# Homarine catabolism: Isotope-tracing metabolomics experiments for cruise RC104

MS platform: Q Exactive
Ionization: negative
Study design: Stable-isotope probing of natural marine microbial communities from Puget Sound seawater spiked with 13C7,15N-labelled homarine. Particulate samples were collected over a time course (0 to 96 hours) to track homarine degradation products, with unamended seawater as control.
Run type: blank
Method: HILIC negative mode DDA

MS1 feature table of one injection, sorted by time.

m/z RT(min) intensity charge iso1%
167.057 20.84 1.4e4 - -
297.398 20.84 1.4e4 - -
199.073 20.84 1.3e4 - -
192.963 20.84 1.3e4 - -
114.985 20.86 2.2e4 - -
243.100 20.86 1.2e4 - -
200.936 20.86 1.2e4 - -
212.876 20.88 1.7e4 - -
265.910 20.91 2.3e4 - -
84.044 20.91 1.9e4 - -
153.029 20.91 1.7e4 - -
123.030 20.91 1.6e4 - -
148.062 20.91 1.5e4 - -
176.057 20.91 1.4e4 - -
131.043 20.91 1.3e4 - -
61.004 20.91 1.3e4 - -
199.062 20.91 1.3e4 - -
199.938 20.91 1.2e4 - -
261.913 20.93 2.2e4 - -
88.003 20.93 1.7e4 - -
157.011 20.93 1.3e4 - -
173.977 20.95 3.1e4 - -
121.028 20.95 2.1e4 - -
280.905 20.95 2.1e4 - -
242.922 20.95 1.8e4 - -
192.976 20.95 1.2e4 - -
211.279 20.97 4.6e4 - -
157.011 20.99 1.7e4 - -
102.987 20.99 1.3e4 - -
356.894 21.03 1.7e4 - -
212.927 21.05 1.5e4 - -
79.029 21.08 1.9e4 - -
215.082 21.08 1.7e4 - -
119.035 21.08 1.5e4 - -
121.028 21.10 2.9e4 - -
304.886 21.10 2.3e4 - -
199.170 21.10 1.8e4 - -
127.014 21.10 1.2e4 - -
96.019 21.10 1.1e4 - -
200.953 21.13 1.6e4 - -
134.985 21.13 1.1e4 - -
138.066 21.15 8.3e4 - -
251.422 21.17 1.6e4 - -
153.066 21.17 1.4e4 - -
123.706 21.17 1.4e4 - -
168.041 21.17 1.2e4 - -
123.732 21.17 1.2e4 - -
212.018 21.19 4.0e4 - -
270.066 21.19 2.1e4 - -
207.088 21.19 2.0e4 - -
158.071 21.19 1.6e4 - -
273.925 21.19 1.2e4 - -
161.046 21.21 7.0e4 - -
104.024 21.21 4.0e4 - -
117.019 21.21 3.2e4 - -
162.078 21.21 2.5e4 - -
182.056 21.21 2.2e4 - -
228.069 21.21 2.2e4 - -
218.068 21.21 2.1e4 - -
192.077 21.21 2.1e4 - -
122.071 21.21 1.9e4 - -
136.014 21.21 1.5e4 - -
194.056 21.21 1.5e4 - -
156.040 21.21 1.5e4 - -
216.076 21.21 1.5e4 - -
211.073 21.21 1.5e4 - -
164.065 21.21 1.3e4 - -
137.071 21.21 1.3e4 - -
103.998 21.21 1.2e4 - -
94.003 21.23 4.4e4 - -
76.003 21.23 4.1e4 - -
121.028 21.23 3.8e4 - -
212.016 21.23 3.5e4 - -
115.014 21.23 2.4e4 - -
264.910 21.23 1.9e4 - -
96.044 21.23 1.5e4 - -
157.010 21.23 1.3e4 - -
211.787 21.23 1.3e4 - -
212.123 21.23 1.2e4 - -
201.077 21.25 4.7e4 - -
212.132 21.25 3.9e4 - -
219.088 21.25 2.1e4 - -
172.051 21.25 2.0e4 - -
61.026 21.25 2.0e4 - -
143.035 21.25 1.9e4 - -
232.084 21.25 1.7e4 - -
169.051 21.25 1.5e4 - -
93.027 21.25 1.4e4 - -
255.100 21.25 1.2e4 - -
102.987 21.28 1.9e4 - -
232.924 21.28 1.7e4 - -
98.948 21.28 1.6e4 - -
117.091 21.28 1.5e4 - -
192.976 21.28 1.3e4 - -
93.000 21.28 1.3e4 - -
61.998 21.30 3.3e4 - -
254.912 21.30 2.7e4 - -
171.138 21.30 1.5e4 - -
274.922 21.34 1.4e4 - -
192.963 21.34 1.3e4 - -
92.974 21.36 1.8e4 - -
194.969 21.36 1.3e4 - -
131.043 21.36 1.1e4 - -
262.912 21.38 2.5e4 - -
316.901 21.38 1.5e4 - -
253.902 21.38 1.4e4 - -
61.017 21.40 6.4e4 - -
61.002 21.40 2.0e4 - -
124.059 21.40 1.4e4 - -
220.944 21.40 1.2e4 - -
61.115 21.42 8.4e4 - -
211.279 21.42 4.1e4 - -
156.907 21.42 2.4e4 - -
99.055 21.42 2.0e4 - -
114.055 21.42 1.4e4 - -
273.925 21.42 1.2e4 - -
150.958 21.45 4.6e4 - -
148.112 21.45 4.5e4 - -
212.026 21.45 1.5e4 - -
168.960 21.45 1.2e4 - -
94.003 21.47 7.3e4 - -
245.913 21.47 2.2e4 - -
72.992 21.47 2.2e4 - -
230.104 21.47 2.1e4 - -
71.013 21.47 2.0e4 - -
225.089 21.47 2.0e4 - -
166.951 21.47 1.8e4 - -
243.100 21.47 1.6e4 - -
265.910 21.47 1.5e4 - -
157.011 21.47 1.4e4 - -
82.048 21.47 1.4e4 - -
206.162 21.47 1.3e4 - -
212.016 21.49 3.3e4 - -
119.035 21.49 1.9e4 - -
232.084 21.49 1.5e4 - -
61.003 21.49 1.4e4 - -
105.935 21.49 1.2e4 - -
61.026 21.54 1.9e4 - -
228.933 21.54 1.4e4 - -
173.046 21.56 5.2e4 - -
76.969 21.56 4.6e4 - -
211.279 21.56 3.9e4 - -
199.062 21.56 2.7e4 - -
217.072 21.56 2.4e4 - -
183.067 21.56 2.1e4 - -
93.027 21.56 2.1e4 - -
165.041 21.56 2.0e4 - -
218.068 21.56 1.8e4 - -
112.003 21.56 1.8e4 - -
226.073 21.56 1.7e4 - -
207.088 21.56 1.7e4 - -
220.084 21.56 1.7e4 - -
181.072 21.56 1.4e4 - -
119.043 21.56 1.4e4 - -
153.066 21.56 1.3e4 - -
112.998 21.56 1.3e4 - -
139.061 21.56 1.2e4 - -
61.115 21.57 7.9e4 - -
97.003 21.57 2.5e4 - -
219.088 21.57 2.2e4 - -
184.007 21.57 2.1e4 - -
221.067 21.57 1.5e4 - -
121.003 21.57 1.3e4 - -
127.014 21.57 1.3e4 - -
179.941 21.57 1.3e4 - -
102.018 21.57 1.3e4 - -
188.093 21.57 1.2e4 - -
262.901 21.60 2.4e4 - -
138.019 21.60 1.9e4 - -
172.969 21.60 1.4e4 - -
92.049 21.62 4.8e4 - -
203.928 21.62 1.9e4 - -
262.414 21.62 1.6e4 - -
269.902 21.62 1.3e4 - -
256.236 21.64 1.7e4 - -
61.016 21.66 5.3e4 - -
300.924 21.66 1.4e4 - -
233.934 21.66 1.3e4 - -
340.916 21.66 1.2e4 - -
143.070 21.66 1.2e4 - -
107.037 21.69 3.1e4 - -
139.014 21.69 1.9e4 - -
167.057 21.69 1.6e4 - -
155.035 21.69 1.6e4 - -
88.003 21.69 1.5e4 - -
148.062 21.69 1.4e4 - -
124.039 21.69 1.3e4 - -
212.123 21.69 1.2e4 - -
117.045 21.71 2.0e4 - -
232.924 21.73 2.1e4 - -
124.014 21.73 1.7e4 - -
131.043 21.73 1.4e4 - -
263.911 21.76 2.2e4 - -
108.032 21.76 1.3e4 - -
211.911 21.77 4.2e4 - -
230.967 21.77 3.1e4 - -
212.874 21.79 5.1e4 - -
211.279 21.79 5.0e4 - -
215.993 21.79 1.9e4 - -
156.938 21.79 1.3e4 - -
192.963 21.79 1.2e4 - -
293.176 21.79 1.1e4 - -
212.236 21.81 2.9e4 - -
232.084 21.81 1.9e4 - -
136.014 21.81 1.8e4 - -
76.003 21.83 5.2e4 - -
108.027 21.83 1.9e4 - -
190.061 21.83 1.8e4 - -
119.048 21.83 1.5e4 - -
76.997 21.83 1.5e4 - -
153.066 21.83 1.5e4 - -
83.032 21.83 1.3e4 - -
151.070 21.83 1.3e4 - -
121.028 21.85 3.3e4 - -
61.115 21.85 2.4e4 - -
168.077 21.85 1.7e4 - -
220.916 21.85 1.7e4 - -
196.062 21.85 1.5e4 - -
105.935 21.85 1.3e4 - -
322.918 21.85 1.2e4 - -
298.903 21.85 1.2e4 - -
61.017 21.87 8.3e4 - -
157.011 21.87 1.5e4 - -
274.922 21.90 1.9e4 - -
124.039 21.90 1.7e4 - -
316.901 21.90 1.4e4 - -
61.004 21.90 1.2e4 - -
265.910 21.92 1.9e4 - -
93.028 21.92 1.5e4 - -
61.002 21.92 1.3e4 - -
146.046 21.92 1.3e4 - -
115.029 21.94 2.2e4 - -
230.954 21.94 1.4e4 - -
192.077 21.94 1.4e4 - -
218.104 21.94 1.2e4 - -
202.073 21.96 6.5e4 - -
67.029 21.96 4.8e4 - -
193.072 21.96 4.0e4 - -
198.078 21.96 3.8e4 - -
180.077 21.96 3.1e4 - -
182.056 21.96 2.4e4 - -
200.093 21.96 2.3e4 - -
139.061 21.96 2.3e4 - -
165.041 21.96 2.0e4 - -
167.056 21.96 2.0e4 - -
194.969 21.96 1.9e4 - -
266.920 21.96 1.7e4 - -
211.073 21.96 1.7e4 - -
251.422 21.96 1.7e4 - -
109.003 21.96 1.6e4 - -
137.071 21.96 1.6e4 - -
71.013 21.96 1.5e4 - -
164.057 21.96 1.3e4 - -
172.070 21.96 1.3e4 - -
185.046 21.96 1.2e4 - -
258.944 21.98 2.3e4 - -
96.044 21.98 1.9e4 - -
149.071 21.98 1.2e4 - -
211.279 22.00 4.3e4 - -
274.909 22.00 2.5e4 - -
142.061 22.00 1.3e4 - -
290.922 22.00 1.2e4 - -
189.041 22.00 1.1e4 - -
187.930 22.02 1.8e4 - -
96.019 22.02 1.6e4 - -
88.003 22.04 1.4e4 - -
157.011 22.04 1.4e4 - -
122.966 22.04 1.4e4 - -
164.065 22.04 1.3e4 - -
114.055 22.04 1.2e4 - -
208.949 22.06 3.9e4 - -
109.076 22.06 1.9e4 - -
271.900 22.06 1.7e4 - -
212.025 22.06 1.5e4 - -
124.059 22.09 1.7e4 - -
157.010 22.09 1.4e4 - -
143.045 22.09 1.2e4 - -
326.875 22.09 1.2e4 - -
235.121 22.11 1.3e4 - -
256.236 22.14 1.7e4 - -
244.925 22.14 1.4e4 - -
232.964 22.16 1.7e4 - -
212.362 22.18 1.3e4 - -
199.169 22.18 1.2e4 - -
211.067 22.18 1.2e4 - -
212.131 22.20 3.6e4 - -
121.028 22.20 3.3e4 - -
122.024 22.20 1.6e4 - -
203.928 22.20 1.3e4 - -
61.003 22.22 1.9e4 - -
300.924 22.22 1.9e4 - -
61.009 22.25 1.6e4 - -
274.944 22.25 1.6e4 - -
121.059 22.25 1.5e4 - -
134.985 22.25 1.3e4 - -
92.974 22.27 1.6e4 - -
227.057 22.27 1.3e4 - -
273.925 22.29 1.5e4 - -
314.881 22.29 1.3e4 - -
157.011 22.31 1.9e4 - -
296.898 22.31 1.4e4 - -
71.013 22.31 1.3e4 - -
61.036 22.33 3.8e4 - -
212.133 22.33 3.1e4 - -
262.413 22.33 1.6e4 - -
181.072 22.33 1.5e4 - -
119.048 22.33 1.2e4 - -
123.727 22.33 1.2e4 - -
172.070 22.33 1.2e4 - -
199.938 22.35 2.0e4 - -
256.236 22.35 1.9e4 - -
212.123 22.35 1.4e4 - -
109.003 22.37 1.7e4 - -
139.061 22.37 1.4e4 - -
110.071 22.39 1.4e4 - -
102.018 22.39 1.2e4 - -
208.949 22.44 3.3e4 - -
164.065 22.44 1.9e4 - -
245.913 22.44 1.6e4 - -
196.062 22.44 1.6e4 - -
212.026 22.44 1.3e4 - -
265.910 22.47 1.8e4 - -
93.000 22.47 1.6e4 - -
61.026 22.47 1.6e4 - -
340.916 22.47 1.6e4 - -
83.032 22.47 1.3e4 - -
107.060 22.47 1.2e4 - -
96.019 22.47 1.2e4 - -
126.066 22.47 1.2e4 - -
203.928 22.48 1.7e4 - -
264.910 22.48 1.3e4 - -
211.073 22.48 1.2e4 - -
61.115 22.51 7.9e4 - -
211.279 22.51 3.7e4 - -
61.002 22.51 2.0e4 - -
172.969 22.51 1.4e4 - -
123.901 22.51 1.3e4 - -
316.894 22.51 1.3e4 - -
116.958 22.53 1.9e4 - -
187.930 22.53 1.5e4 - -
242.922 22.53 1.4e4 - -
141.965 22.55 2.3e4 - -
220.084 22.55 1.7e4 - -
194.056 22.55 1.5e4 - -
218.068 22.55 1.5e4 - -
148.062 22.55 1.4e4 - -
131.043 22.55 1.4e4 - -
220.944 22.57 1.8e4 - -
165.019 22.57 1.2e4 - -
157.010 22.59 1.7e4 - -
264.412 22.59 1.6e4 - -
200.953 22.59 1.2e4 - -
262.901 22.61 1.4e4 - -
123.066 22.61 1.4e4 - -
356.894 22.61 1.4e4 - -
211.062 22.61 1.3e4 - -
241.084 22.61 1.3e4 - -
155.035 22.63 1.3e4 - -
210.078 22.66 2.3e4 - -
243.100 22.66 1.4e4 - -
92.013 22.66 1.2e4 - -
296.898 22.68 1.7e4 - -
227.057 22.68 1.5e4 - -
288.958 22.68 1.4e4 - -
220.916 22.68 1.3e4 - -
141.000 22.70 7.0e4 - -
160.953 22.70 1.8e4 - -
112.998 22.70 1.7e4 - -
131.997 22.70 1.3e4 - -
262.414 22.72 1.3e4 - -
271.900 22.74 1.9e4 - -
212.018 22.76 3.3e4 - -
178.073 22.76 1.9e4 - -
136.978 22.76 1.5e4 - -
255.923 22.76 1.3e4 - -
199.073 22.76 1.2e4 - -
340.916 22.76 1.2e4 - -
192.963 22.79 1.4e4 - -
92.974 22.81 1.8e4 - -
146.096 22.81 1.7e4 - -
155.999 22.81 1.6e4 - -
229.915 22.81 1.5e4 - -
241.923 22.83 2.1e4 - -
253.902 22.83 1.8e4 - -
114.055 22.83 1.3e4 - -
179.941 22.83 1.2e4 - -
254.923 22.85 1.4e4 - -
211.279 22.87 4.6e4 - -
208.949 22.87 4.2e4 - -
169.051 22.87 1.5e4 - -
149.082 22.87 1.3e4 - -
61.115 22.89 7.7e4 - -
245.914 22.89 1.8e4 - -
254.913 22.89 1.5e4 - -
152.983 22.91 6.4e4 - -
118.008 22.91 3.8e4 - -
274.945 22.91 1.7e4 - -
151.070 22.91 1.6e4 - -
156.938 22.93 1.8e4 - -
304.886 22.93 1.5e4 - -
